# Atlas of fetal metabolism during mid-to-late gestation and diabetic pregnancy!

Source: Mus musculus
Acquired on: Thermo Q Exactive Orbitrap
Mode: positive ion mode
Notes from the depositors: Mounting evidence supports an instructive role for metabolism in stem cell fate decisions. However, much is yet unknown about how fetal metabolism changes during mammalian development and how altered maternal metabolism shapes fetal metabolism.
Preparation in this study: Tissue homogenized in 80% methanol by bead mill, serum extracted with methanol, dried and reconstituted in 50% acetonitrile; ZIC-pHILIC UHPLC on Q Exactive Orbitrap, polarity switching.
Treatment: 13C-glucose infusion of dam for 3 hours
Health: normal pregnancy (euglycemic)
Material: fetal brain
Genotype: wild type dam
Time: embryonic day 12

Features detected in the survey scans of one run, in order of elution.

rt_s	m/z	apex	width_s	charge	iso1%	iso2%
1259	198.0000	3.5e4	187	-	-	-
1259	218.9475	2.3e4	164	-	-	-
1259	228.9496	1.1e4	160	-	-	-
1259	223.0493	5.7e3	184	-	-	-
1259	100.0393	5.3e3	184	-	-	-
1259	254.0623	4.7e3	118	-	-	-
1259	260.9418	4.4e3	84	-	-	-
1263	212.0513	1.7e4	122	-	-	-
1263	196.9659	1.3e4	160	-	-	-
1263	216.0469	1.3e4	163	-	-	-
1263	212.1187	8.7e3	18	-	-	-
1263	406.8850	8.3e3	153	-	-	-
1263	180.9632	6.4e3	150	-	-	-
1263	152.0699	4.9e3	63	-	-	-
1263	147.1678	4.5e3	42	-	-	-
1263	354.0334	4.4e3	56	-	-	-
1263	299.2563	4.3e3	28	-	-	-
1263	264.9322	4.2e3	45	-	-	-
1266	277.9559	1.2e4	166	-	-	-
1266	262.9367	8.6e3	153	-	-	-
1266	102.0129	8.5e3	198	-	-	-
1266	445.0528	4.8e3	97	-	-	-
1266	197.1525	3.8e3	21	-	-	-
1270	212.0713	1.6e4	42	-	-	-
1270	199.0134	4.6e3	121	-	-	-
1273	197.0160	8.5e4	180	-	-	-
1273	297.9584	3.0e4	180	-	-	-
1273	212.1146	1.7e4	45	-	-	-
1273	300.9215	1.3e4	166	-	-	-
1273	257.9660	8.2e3	153	-	-	-
1273	215.1013	8.0e3	215	-	-	-
1273	330.2001	6.6e3	84	-	-	-
1273	129.0653	6.5e3	219	-	-	-
1273	100.0243	5.5e3	150	-	-	-
1273	270.1796	5.0e3	45	-	-	-
1273	419.8896	4.3e3	73	-	-	-
1277	274.9923	2.8e4	180	-	-	-
1277	274.9424	1.9e4	173	-	-	-
1277	165.0667	1.4e4	191	-	-	-
1277	423.1805	5.6e3	132	-	-	-
1277	280.9821	5.4e3	139	-	-	-
1277	171.0873	5.4e3	52	-	-	-
1277	176.1272	5.2e3	195	-	-	-
1277	223.9531	5.0e3	101	-	-	-
1277	150.0259	4.5e3	21	-	-	-
1277	155.0695	4.3e3	52	-	-	-
1277	76.0396	4.1e3	21	-	-	-
1280	180.0020	8.9e3	153	-	-	-
1284	384.9031	7.4e3	150	-	-	-
1287	143.0478	6.8e3	174	-	-	-
1287	137.0802	5.1e3	56	-	-	-
1287	251.9922	4.3e3	31	-	-	-
1287	220.9240	4.0e3	56	-	-	-
1291	163.0286	2.3e4	219	-	-	-
1291	122.9694	5.5e3	80	-	-	-
1291	218.9831	5.3e3	139	-	-	-
1291	275.9552	5.1e3	66	-	-	-
1291	91.0539	3.6e3	31	-	-	-
1294	178.9678	1.6e4	157	-	-	-
1294	437.8958	7.3e3	146	-	-	-
1294	104.0820	3.7e3	21	-	-	-
1297	273.9585	6.2e4	166	-	-	-
1297	145.0181	2.1e4	401	-	-	-
1297	233.9664	1.7e4	169	-	-	-
1297	222.9452	9.2e3	160	-	-	-
1297	124.0404	8.4e3	70	-	-	-
1297	141.0651	5.0e3	139	-	-	-
1297	294.0543	4.9e3	118	-	-	-
1297	182.1167	3.7e3	28	-	-	-
1301	212.1356	1.7e4	28	-	-	-
1301	198.9607	7.3e3	150	-	-	-
1301	321.9109	7.3e3	167	-	-	-
1301	219.9702	6.6e3	146	-	-	-
1301	217.9486	6.4e3	135	-	-	-
1301	138.0543	5.9e3	208	-	-	-
1301	275.9765	5.4e3	139	-	-	-
1301	347.9794	5.1e3	108	-	-	-
1305	212.0617	5.5e4	14	-	-	-
1305	260.9961	8.7e3	150	-	-	-
1305	538.8362	6.6e3	143	-	-	-
1305	415.9134	4.1e3	24	-	-	-
1308	212.0098	3.4e4	38	-	-	-
1308	212.1312	2.7e4	24	-	-	-
1308	96.9573	1.5e4	156	-	-	-
1308	179.0096	5.3e3	69	-	-	-
1308	174.0753	5.2e3	21	-	-	-
1308	223.9788	4.9e3	143	-	-	-
1308	298.9201	4.7e3	122	-	-	-
1311	95.0396	1.2e4	174	-	-	-
1311	118.0496	6.5e3	205	-	-	-
1311	89.0711	6.0e3	215	-	-	-
1311	200.2002	4.9e3	21	-	-	-
1311	147.1678	4.1e3	38	-	-	-
1315	195.9819	4.1e4	160	-	-	-
1315	212.1737	3.2e4	34	-	-	-
1315	296.9243	2.8e4	163	-	-	-
1315	269.0030	1.6e4	169	-	-	-
1315	162.0445	1.5e4	212	-	-	-
1315	199.9790	1.1e4	153	-	-	-
1315	359.9198	9.6e3	156	-	-	-
